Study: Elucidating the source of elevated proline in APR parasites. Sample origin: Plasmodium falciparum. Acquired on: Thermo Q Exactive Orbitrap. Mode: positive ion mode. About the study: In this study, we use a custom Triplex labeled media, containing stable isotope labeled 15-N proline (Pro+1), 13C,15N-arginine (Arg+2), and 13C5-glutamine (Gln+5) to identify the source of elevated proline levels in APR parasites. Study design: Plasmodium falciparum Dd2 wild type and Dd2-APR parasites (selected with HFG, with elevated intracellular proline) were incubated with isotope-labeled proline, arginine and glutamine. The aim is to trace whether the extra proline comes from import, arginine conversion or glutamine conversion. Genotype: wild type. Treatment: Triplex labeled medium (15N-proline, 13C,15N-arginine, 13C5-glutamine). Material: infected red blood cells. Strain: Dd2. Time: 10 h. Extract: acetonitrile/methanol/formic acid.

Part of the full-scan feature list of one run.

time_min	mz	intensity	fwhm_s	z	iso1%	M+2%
3.86	139.050	1.0e6	3	-	-	-
3.87	194.068	8.3e5	13	1	9	-
3.89	651.146	1.2e6	1	-	-	-
3.90	139.050	1.3e6	7	1	8	-
3.92	651.146	8.2e5	1	-	-	-
3.93	121.040	2.8e6	10	1	7	-
3.95	664.198	2.4e6	9	1	40	-
3.99	100.076	1.1e7	2	1	0	-
4.04	100.076	9.6e6	2	-	-	-
4.04	618.157	2.7e6	10	1	42	10
4.04	654.133	1.7e6	10	1	39	31
4.04	664.162	1.6e6	8	1	46	10
4.09	100.076	1.0e7	1	-	-	-
4.09	130.159	8.0e5	6	-	-	-
4.10	100.076	1.1e7	2	-	-	-
4.13	110.020	9.2e5	3	-	-	-
4.15	340.048	7.4e5	62	-	-	-
4.15	130.159	1.1e6	3	-	-	-
4.15	338.050	9.0e5	61	-	-	-
4.16	650.183	9.3e5	5	-	-	-
4.21	100.076	1.1e7	1	-	-	-
4.21	110.020	1.4e6	1	-	-	-
4.29	77.038	7.6e5	16	-	-	-
4.34	110.020	8.5e5	13	-	-	-
4.36	100.076	1.1e7	1	-	-	-
4.39	139.050	6.6e6	7	-	-	-
4.46	601.520	7.8e5	5	1	44	-
4.47	603.535	1.6e6	5	1	42	-
4.49	124.087	4.0e6	4	-	-	-
4.49	577.520	1.2e6	5	-	-	-
4.54	655.317	1.4e6	3	1	36	10
4.59	368.425	1.0e6	10	-	-	-
4.59	186.222	3.1e6	9	1	14	-
4.59	319.161	7.4e5	10	1	24	-
4.61	430.390	8.5e5	7	-	-	-
4.62	150.055	8.3e5	9	-	-	-
4.63	144.982	1.4e6	23	-	-	-
4.63	88.039	1.2e6	9	1	4	-
4.64	140.107	1.6e6	41	-	-	-
4.65	130.159	9.0e6	13	1	8	-
4.67	116.034	7.8e5	6	-	-	-
4.69	603.535	1.8e7	3	1	42	-
4.69	577.520	1.7e7	3	1	41	9
4.69	605.551	1.0e7	4	1	43	10
4.69	601.520	6.8e6	3	1	44	-
4.69	575.504	4.5e6	3	1	42	-
4.69	599.504	2.5e6	3	1	41	-
4.69	625.520	2.0e6	3	1	44	-
4.69	627.535	1.7e6	4	1	54	-
4.69	339.290	1.5e6	3	1	22	3
4.69	653.551	7.9e5	3	1	38	16
4.70	591.536	1.0e6	3	1	47	13
4.71	134.045	1.0e7	9	1	4	-
4.71	177.051	3.3e6	9	1	6	-
4.71	159.040	1.4e6	9	-	-	-
4.72	137.087	9.8e5	2	-	-	-
4.72	137.040	8.9e5	2	-	-	-
4.72	137.027	8.7e5	1	-	-	-
4.72	138.043	1.9e6	2	-	-	-
4.72	137.004	1.4e6	1	-	-	-
4.72	137.062	7.4e5	2	-	-	-
4.73	124.087	2.8e6	1	-	-	-
4.73	77.038	9.3e5	26	-	-	-
4.74	138.043	2.3e6	1	-	-	-
4.75	77.038	9.6e5	2	-	-	-
4.76	137.046	2.5e8	4	1	5	-
4.76	138.043	3.4e6	2	1	7	-
4.76	149.024	7.5e5	231	-	-	-
4.76	652.153	1.7e6	7	-	-	-
4.76	110.020	1.7e6	6	-	-	-
4.77	669.181	3.3e6	7	1	41	35
4.77	614.182	1.2e6	10	1	38	-
4.77	632.172	8.1e5	11	-	-	-
4.78	616.177	1.9e7	10	1	39	9
4.78	651.146	1.0e6	7	-	-	-
4.78	100.076	1.3e7	25	-	-	-
4.79	98.512	8.9e5	7	-	-	-
4.79	182.985	1.4e6	8	-	-	-
4.79	172.957	8.0e5	5	-	-	-
4.80	158.027	1.5e7	97	1	20	2
4.81	214.090	5.2e7	103	1	11	-
4.81	118.065	4.4e6	100	-	-	-
4.81	674.136	2.6e6	5	1	38	31
4.81	124.087	2.5e6	1	-	-	-
4.82	77.038	1.1e6	4	-	-	-
4.83	141.001	5.2e6	102	-	-	-
4.83	124.087	2.8e6	3	-	-	-
4.83	83.060	1.0e6	47	1	7	-
4.83	216.086	2.3e6	100	1	12	-
4.83	627.535	1.5e6	5	1	47	-
4.84	653.551	7.8e5	4	1	53	19
4.87	77.038	9.8e5	2	-	-	-
4.89	605.551	7.3e6	4	1	44	11
4.89	603.535	4.1e6	4	1	42	-
4.89	601.520	9.7e5	4	1	44	-
4.92	77.038	1.0e6	1	-	-	-
4.92	577.520	2.5e6	5	1	42	8
4.92	83.060	1.1e6	8	-	-	-
4.94	124.087	2.3e6	1	-	-	-
4.96	77.038	1.0e6	2	-	-	-
